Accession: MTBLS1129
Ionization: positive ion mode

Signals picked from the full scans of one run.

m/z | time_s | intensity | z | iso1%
777.964 | 222 | 2.9e3 | 2 | 84
517.326 | 222 | 2.7e3 | 3 | 74
272.933 | 222 | 1.2e4 | - | -
523.001 | 222 | 8.2e3 | 3 | 79
524.655 | 222 | 3.8e3 | 3 | 75
236.073 | 222 | 2.3e3 | - | -
229.945 | 222 | 2.0e3 | - | -
255.010 | 223 | 2.0e3 | - | -
537.679 | 223 | 8.2e3 | 3 | 81
797.497 | 223 | 6.1e3 | 2 | 82
539.328 | 223 | 4.0e3 | 3 | 79
532.002 | 223 | 2.5e3 | 3 | 77
799.981 | 223 | 2.4e3 | - | -
245.917 | 223 | 2.8e3 | - | -
282.903 | 224 | 4.9e3 | - | -
236.070 | 224 | 2.1e3 | - | -
552.352 | 224 | 7.8e3 | 3 | 83
819.510 | 224 | 4.9e3 | 2 | 85
554.002 | 224 | 4.0e3 | 3 | 77
313.090 | 224 | 2.1e3 | - | -
788.613 | 224 | 2.1e3 | - | -
823.613 | 225 | 3.4e3 | 3 | 93
125.037 | 225 | 2.4e3 | - | -
567.030 | 225 | 7.2e3 | 3 | 87
841.522 | 225 | 3.5e3 | 2 | 115
568.677 | 225 | 3.5e3 | 3 | 80
282.195 | 225 | 2.4e3 | - | -
264.121 | 225 | 9.0e3 | - | -
147.034 | 225 | 2.6e3 | - | -
240.968 | 225 | 2.4e3 | - | -
581.703 | 226 | 6.2e3 | 3 | 86
583.353 | 226 | 2.7e3 | 3 | 90
280.095 | 226 | 2.4e3 | - | -
216.089 | 226 | 2.0e3 | - | -
863.536 | 226 | 3.3e3 | 2 | 88
274.965 | 226 | 3.1e3 | - | -
229.139 | 226 | 2.3e3 | - | -
596.378 | 227 | 5.3e3 | 3 | 83
596.712 | 227 | 4.5e3 | - | -
598.027 | 227 | 2.7e3 | 3 | 81
885.549 | 227 | 2.2e3 | 2 | 84
73.531 | 227 | 2.9e3 | - | -
385.146 | 228 | 9.0e3 | - | -
611.053 | 228 | 3.8e3 | 3 | 88
401.113 | 228 | 2.9e3 | - | -
907.567 | 228 | 2.1e3 | - | -
239.966 | 228 | 1.3e4 | - | -
118.122 | 228 | 8.3e3 | - | -
845.117 | 228 | 2.9e3 | - | -
236.073 | 228 | 2.1e3 | - | -
278.027 | 228 | 2.0e3 | - | -
845.453 | 229 | 9.4e3 | 3 | 96
846.114 | 229 | 4.2e3 | - | -
274.965 | 229 | 3.4e3 | - | -
625.730 | 229 | 3.0e3 | 3 | 88
241.995 | 229 | 2.4e3 | - | -
724.815 | 229 | 2.3e3 | - | -
725.104 | 229 | 2.0e3 | - | -
845.285 | 229 | 5.2e3 | 3 | 190
724.825 | 229 | 2.3e3 | - | -
204.173 | 229 | 4.8e3 | - | -
851.944 | 229 | 2.4e3 | - | -
640.405 | 229 | 2.4e3 | 3 | 89
315.179 | 230 | 5.6e3 | - | -
299.893 | 230 | 2.0e3 | - | -
257.979 | 230 | 7.5e3 | - | -
245.917 | 231 | 2.7e3 | - | -
399.770 | 231 | 3.5e3 | - | -
389.248 | 231 | 3.3e3 | - | -
754.512 | 232 | 2.5e3 | 1 | 52
260.925 | 233 | 3.2e3 | - | -
783.564 | 233 | 2.4e3 | - | -
735.568 | 234 | 3.3e3 | - | -
768.547 | 234 | 2.2e3 | - | -
257.979 | 235 | 6.4e3 | - | -
782.565 | 236 | 6.6e3 | - | -
249.915 | 236 | 2.3e3 | - | -
257.975 | 236 | 6.8e3 | - | -
240.965 | 236 | 2.2e3 | - | -
734.569 | 236 | 4.6e3 | - | -
245.914 | 236 | 2.4e3 | - | -
768.564 | 236 | 2.2e3 | - | -
240.968 | 236 | 2.1e3 | - | -
241.995 | 236 | 2.4e3 | - | -
595.131 | 236 | 2.1e3 | - | -
736.583 | 236 | 2.1e3 | - | -
147.034 | 237 | 2.4e3 | - | -
772.847 | 237 | 2.4e3 | - | -
606.136 | 237 | 2.0e3 | - | -
756.552 | 237 | 2.6e3 | - | -
288.214 | 238 | 7.0e3 | - | -
412.777 | 238 | 2.4e3 | - | -
616.888 | 238 | 2.0e3 | 2 | 78
760.583 | 238 | 1.2e4 | 1 | 43
808.582 | 238 | 3.8e3 | 1 | 52
299.893 | 238 | 2.1e3 | - | -
810.595 | 238 | 3.7e3 | - | -
783.571 | 238 | 2.9e3 | - | -
627.898 | 238 | 2.1e3 | 2 | 78
258.130 | 239 | 2.3e3 | - | -
638.905 | 239 | 2.2e3 | 2 | 92
639.158 | 239 | 2.9e3 | - | -
245.917 | 239 | 2.4e3 | - | -
786.600 | 239 | 7.5e3 | 1 | 55
650.161 | 239 | 3.6e3 | - | -
649.912 | 239 | 2.7e3 | 2 | 96
721.437 | 239 | 2.6e3 | - | -
651.398 | 239 | 2.1e3 | - | -
774.914 | 239 | 2.0e3 | - | -
721.295 | 240 | 3.7e3 | - | -
660.919 | 240 | 3.3e3 | 2 | 95
875.876 | 240 | 2.1e3 | - | -
861.205 | 240 | 2.1e3 | - | -
875.211 | 240 | 2.0e3 | - | -
661.169 | 240 | 4.2e3 | - | -
890.887 | 240 | 3.5e3 | - | -
236.999 | 240 | 3.0e3 | - | -
662.403 | 240 | 2.2e3 | - | -
533.533 | 240 | 2.0e3 | - | -
672.174 | 240 | 4.9e3 | - | -
671.921 | 240 | 3.4e3 | 2 | 115
673.412 | 240 | 2.9e3 | - | -
541.346 | 240 | 2.8e3 | - | -
542.338 | 240 | 2.7e3 | - | -
245.914 | 240 | 2.2e3 | - | -
889.886 | 240 | 2.0e3 | 3 | 129
683.182 | 241 | 5.2e3 | - | -
682.930 | 241 | 4.4e3 | 2 | 89
550.152 | 241 | 3.9e3 | - | -
551.141 | 241 | 3.6e3 | - | -
841.339 | 241 | 3.5e3 | - | -
684.418 | 241 | 3.4e3 | - | -
549.951 | 241 | 2.9e3 | - | -
550.945 | 241 | 2.5e3 | - | -
684.169 | 241 | 2.4e3 | 2 | 100
904.561 | 241 | 2.3e3 | 3 | 114
241.999 | 241 | 2.0e3 | - | -
683.682 | 241 | 2.0e3 | - | -
318.877 | 241 | 1.1e4 | - | -
273.955 | 241 | 1.1e4 | - | -
231.908 | 241 | 7.8e3 | - | -
280.095 | 241 | 5.3e3 | - | -
204.888 | 241 | 2.3e3 | - | -
693.937 | 241 | 4.2e3 | 2 | 112
919.570 | 241 | 4.1e3 | - | -
560.150 | 241 | 3.8e3 | - | -
695.175 | 241 | 3.1e3 | 2 | 91
934.244 | 242 | 5.9e3 | - | -
567.965 | 242 | 5.0e3 | - | -
568.953 | 242 | 4.7e3 | - | -
559.947 | 242 | 4.3e3 | - | -
695.423 | 242 | 4.1e3 | - | -
558.757 | 242 | 3.9e3 | - | -
919.900 | 242 | 3.1e3 | - | -
559.745 | 242 | 3.1e3 | - | -
705.695 | 242 | 3.0e3 | - | -
568.161 | 242 | 2.6e3 | - | -
564.355 | 242 | 2.6e3 | - | -
921.216 | 242 | 2.6e3 | - | -
935.898 | 242 | 2.3e3 | - | -
705.195 | 242 | 7.6e3 | - | -
567.762 | 242 | 6.8e3 | - | -
694.186 | 242 | 6.2e3 | 2 | 49
704.940 | 242 | 5.6e3 | 2 | 97
568.753 | 242 | 5.4e3 | - | -
567.565 | 242 | 5.2e3 | - | -
568.551 | 242 | 4.3e3 | - | -
576.969 | 242 | 4.2e3 | - | -
706.432 | 242 | 4.0e3 | - | -
706.181 | 242 | 3.8e3 | 2 | 119
569.750 | 242 | 3.3e3 | - | -
577.962 | 242 | 2.9e3 | - | -
569.545 | 242 | 2.1e3 | - | -
716.199 | 242 | 8.3e3 | 2 | 45
576.566 | 242 | 8.0e3 | - | -
577.557 | 242 | 7.3e3 | - | -
716.451 | 242 | 7.0e3 | - | -
715.952 | 242 | 4.9e3 | - | -
717.440 | 242 | 4.6e3 | 2 | 44
717.689 | 242 | 3.9e3 | - | -
578.553 | 242 | 3.2e3 | - | -
950.571 | 242 | 2.9e3 | - | -
718.683 | 242 | 2.1e3 | - | -
585.373 | 243 | 1.1e4 | - | -
586.364 | 243 | 8.6e3 | - | -
576.767 | 243 | 8.0e3 | - | -
577.760 | 243 | 6.0e3 | - | -
576.365 | 243 | 5.6e3 | - | -
577.359 | 243 | 5.2e3 | - | -
585.773 | 243 | 4.5e3 | - | -
728.201 | 243 | 4.0e3 | 2 | 117
586.763 | 243 | 3.8e3 | - | -
948.586 | 243 | 3.8e3 | 3 | 136
581.967 | 243 | 3.2e3 | - | -
587.557 | 243 | 2.7e3 | - | -
578.351 | 243 | 2.6e3 | - | -
573.161 | 243 | 2.3e3 | - | -
727.207 | 243 | 9.3e3 | 2 | 59
585.573 | 243 | 8.6e3 | - | -
585.173 | 243 | 7.2e3 | - | -
726.956 | 243 | 6.7e3 | 2 | 100
586.563 | 243 | 6.3e3 | - | -
728.445 | 243 | 5.8e3 | - | -
963.259 | 243 | 4.5e3 | 3 | 129
587.359 | 243 | 3.9e3 | - | -
964.916 | 243 | 2.6e3 | 3 | 122
591.765 | 243 | 2.4e3 | - | -
581.768 | 243 | 2.2e3 | - | -
723.195 | 243 | 2.0e3 | - | -
595.168 | 243 | 1.1e4 | 1 | 44
594.380 | 243 | 1.1e4 | - | -
738.214 | 243 | 1.1e4 | 2 | 52
593.979 | 243 | 9.5e3 | - | -
595.369 | 243 | 8.7e3 | 1 | 41
594.969 | 243 | 8.6e3 | - | -
978.270 | 243 | 7.0e3 | 3 | 90
586.162 | 243 | 6.5e3 | 1 | 57
594.579 | 243 | 6.1e3 | - | -
590.772 | 243 | 4.6e3 | - | -
595.571 | 243 | 4.1e3 | - | -
590.973 | 243 | 3.6e3 | - | -
729.690 | 243 | 2.7e3 | - | -
993.954 | 243 | 2.3e3 | - | -
836.079 | 243 | 2.3e3 | - | -
733.956 | 243 | 2.1e3 | - | -
602.783 | 243 | 1.1e4 | - | -
603.775 | 243 | 1.0e4 | 1 | 52
749.473 | 243 | 9.3e3 | - | -
737.962 | 243 | 8.2e3 | 2 | 107
739.455 | 243 | 7.4e3 | 2 | 47
739.202 | 243 | 5.7e3 | 2 | 87
599.576 | 243 | 5.0e3 | - | -
599.778 | 243 | 3.8e3 | - | -
979.595 | 243 | 3.2e3 | 3 | 136
599.371 | 243 | 2.7e3 | - | -
688.507 | 243 | 2.6e3 | - | -
115.961 | 243 | 2.2e3 | - | -
603.975 | 244 | 1.3e4 | - | -
749.219 | 244 | 1.2e4 | 2 | 45
604.178 | 244 | 1.0e4 | 1 | 44
760.478 | 244 | 1.0e4 | - | -
603.384 | 244 | 7.9e3 | - | -
761.466 | 244 | 7.9e3 | 2 | 54
750.460 | 244 | 7.3e3 | 2 | 45
604.969 | 244 | 6.9e3 | - | -
750.210 | 244 | 5.7e3 | 2 | 98
992.607 | 244 | 5.0e3 | 3 | 157
604.375 | 244 | 4.9e3 | - | -
993.614 | 244 | 4.0e3 | - | -
603.582 | 244 | 3.6e3 | - | -
797.053 | 244 | 3.5e3 | - | -
994.268 | 244 | 3.2e3 | 3 | 135
609.374 | 244 | 3.1e3 | - | -
594.778 | 244 | 2.9e3 | - | -
608.783 | 244 | 2.7e3 | - | -
604.575 | 244 | 2.4e3 | - | -
73.532 | 244 | 2.3e3 | - | -
744.964 | 244 | 2.0e3 | - | -
612.778 | 244 | 1.4e4 | - | -
611.587 | 244 | 1.2e4 | - | -
760.227 | 244 | 1.2e4 | 2 | 52
612.981 | 244 | 1.1e4 | - | -
612.580 | 244 | 1.0e4 | 1 | 42
613.181 | 244 | 6.4e3 | 1 | 39
613.771 | 244 | 6.1e3 | - | -
761.213 | 244 | 5.5e3 | 2 | 113
608.383 | 244 | 5.0e3 | - | -
608.584 | 244 | 4.4e3 | - | -
757.257 | 244 | 3.8e3 | - | -
612.388 | 244 | 3.5e3 | - | -
513.653 | 244 | 2.8e3 | - | -
768.553 | 244 | 2.5e3 | - | -
620.393 | 244 | 1.3e4 | - | -
621.785 | 244 | 1.2e4 | - | -
620.995 | 244 | 1.1e4 | - | -
621.383 | 244 | 1.0e4 | - | -
612.190 | 244 | 1.0e4 | - | -
772.472 | 244 | 8.2e3 | 2 | 48
770.982 | 244 | 7.6e3 | 2 | 138
621.985 | 244 | 7.3e3 | - | -
759.971 | 244 | 6.6e3 | 1 | 49
772.223 | 244 | 6.1e3 | 2 | 102
613.974 | 244 | 4.9e3 | - | -
617.185 | 244 | 4.6e3 | - | -
841.392 | 244 | 3.2e3 | - | -
618.180 | 244 | 2.7e3 | - | -
520.168 | 244 | 2.7e3 | - | -
613.381 | 244 | 2.7e3 | - | -
762.707 | 244 | 2.6e3 | - | -
751.704 | 244 | 2.5e3 | - | -
240.965 | 244 | 2.1e3 | - | -
771.232 | 245 | 1.2e4 | 2 | 58
630.190 | 245 | 1.2e4 | - | -
783.477 | 245 | 9.6e3 | - | -
630.789 | 245 | 7.4e3 | 1 | 39
257.979 | 245 | 6.1e3 | - | -
622.780 | 245 | 5.3e3 | - | -
621.194 | 245 | 4.8e3 | - | -
630.000 | 245 | 4.7e3 | - | -
617.386 | 245 | 4.3e3 | - | -
520.989 | 245 | 4.2e3 | 1 | 51
527.505 | 245 | 4.2e3 | - | -
625.790 | 245 | 3.6e3 | - | -
784.718 | 245 | 3.4e3 | - | -
630.991 | 245 | 3.3e3 | - | -
521.161 | 245 | 3.1e3 | - | -
777.976 | 245 | 2.8e3 | - | -
622.184 | 245 | 2.6e3 | - | -
524.666 | 245 | 2.5e3 | - | -
525.492 | 245 | 2.4e3 | - | -
527.340 | 245 | 2.3e3 | - | -
521.821 | 245 | 2.2e3 | - | -
782.240 | 245 | 1.4e4 | 2 | 54
629.199 | 245 | 1.4e4 | - | -
630.589 | 245 | 1.3e4 | 1 | 50
629.799 | 245 | 1.1e4 | - | -
781.987 | 245 | 8.9e3 | 2 | 129
783.233 | 245 | 6.6e3 | 2 | 106
631.183 | 245 | 5.7e3 | - | -
625.991 | 245 | 5.2e3 | - | -
528.329 | 245 | 5.2e3 | 3 | 52
622.377 | 245 | 5.0e3 | - | -
536.663 | 245 | 5.0e3 | - | -
626.194 | 245 | 4.6e3 | - | -
527.672 | 245 | 4.4e3 | - | -
783.980 | 245 | 4.1e3 | - | -
528.162 | 245 | 4.0e3 | 3 | 127
532.006 | 245 | 3.6e3 | - | -
536.002 | 245 | 3.5e3 | - | -
626.394 | 245 | 3.5e3 | - | -
529.158 | 245 | 3.4e3 | - | -
639.796 | 245 | 3.2e3 | - | -
626.983 | 245 | 2.8e3 | - | -
528.989 | 245 | 2.3e3 | 3 | 129
525.321 | 245 | 2.3e3 | 3 | 119
518.156 | 245 | 2.2e3 | - | -
271.913 | 245 | 2.0e3 | - | -
638.003 | 245 | 1.4e4 | - | -
793.244 | 245 | 1.3e4 | 2 | 61
638.606 | 245 | 1.2e4 | - | -
638.994 | 245 | 1.2e4 | 1 | 56
794.484 | 245 | 8.6e3 | - | -
639.595 | 245 | 7.8e3 | - | -
535.668 | 245 | 7.7e3 | - | -
640.190 | 245 | 7.6e3 | - | -
534.843 | 245 | 6.3e3 | 3 | 57
649.195 | 245 | 6.2e3 | - | -
635.000 | 245 | 5.7e3 | - | -
535.501 | 245 | 5.3e3 | 3 | 102
543.338 | 245 | 4.6e3 | 3 | 93
542.013 | 245 | 4.3e3 | 3 | 154
534.675 | 245 | 3.8e3 | 3 | 142
648.600 | 245 | 3.8e3 | - | -
795.726 | 245 | 3.3e3 | - | -
532.828 | 245 | 3.1e3 | - | -
635.198 | 245 | 3.1e3 | - | -
635.788 | 245 | 3.1e3 | - | -
532.662 | 245 | 2.8e3 | 3 | 93
532.173 | 245 | 2.7e3 | - | -
795.469 | 245 | 2.2e3 | 2 | 130
804.252 | 246 | 1.4e4 | 2 | 61
647.409 | 246 | 1.4e4 | - | -
647.803 | 246 | 1.3e4 | - | -
803.999 | 246 | 9.8e3 | 2 | 123
648.399 | 246 | 9.5e3 | 1 | 31
543.006 | 246 | 9.4e3 | - | -
805.491 | 246 | 8.8e3 | 2 | 58
792.995 | 246 | 8.5e3 | 2 | 133
648.995 | 246 | 8.1e3 | - | -
542.181 | 246 | 8.0e3 | 3 | 64
805.244 | 246 | 7.5e3 | 2 | 106
794.234 | 246 | 7.2e3 | 2 | 100
542.837 | 246 | 6.9e3 | 3 | 129
643.604 | 246 | 6.4e3 | - | -
634.800 | 246 | 5.9e3 | - | -
638.805 | 246 | 5.7e3 | - | -
543.835 | 246 | 5.5e3 | 3 | 70
549.352 | 246 | 4.4e3 | - | -
540.167 | 246 | 4.3e3 | - | -
643.402 | 246 | 4.2e3 | - | -
536.497 | 246 | 4.2e3 | - | -
634.597 | 246 | 3.4e3 | - | -
806.979 | 246 | 2.6e3 | - | -
539.175 | 246 | 2.5e3 | 3 | 129
797.164 | 246 | 2.4e3 | - | -
103.954 | 246 | 2.1e3 | - | -
655.615 | 246 | 1.3e4 | - | -
656.217 | 246 | 1.3e4 | - | -
656.606 | 246 | 1.3e4 | 1 | 42
550.344 | 246 | 1.2e4 | 3 | 57
549.518 | 246 | 1.0e4 | 3 | 53
816.497 | 246 | 9.3e3 | 2 | 51
550.179 | 246 | 8.3e3 | 3 | 125
815.008 | 246 | 7.7e3 | 2 | 160
816.250 | 246 | 7.1e3 | 2 | 118
648.797 | 246 | 6.1e3 | - | -
647.610 | 246 | 5.4e3 | - | -
652.607 | 246 | 5.2e3 | - | -
550.020 | 246 | 3.9e3 | - | -
539.343 | 246 | 3.8e3 | 3 | 63
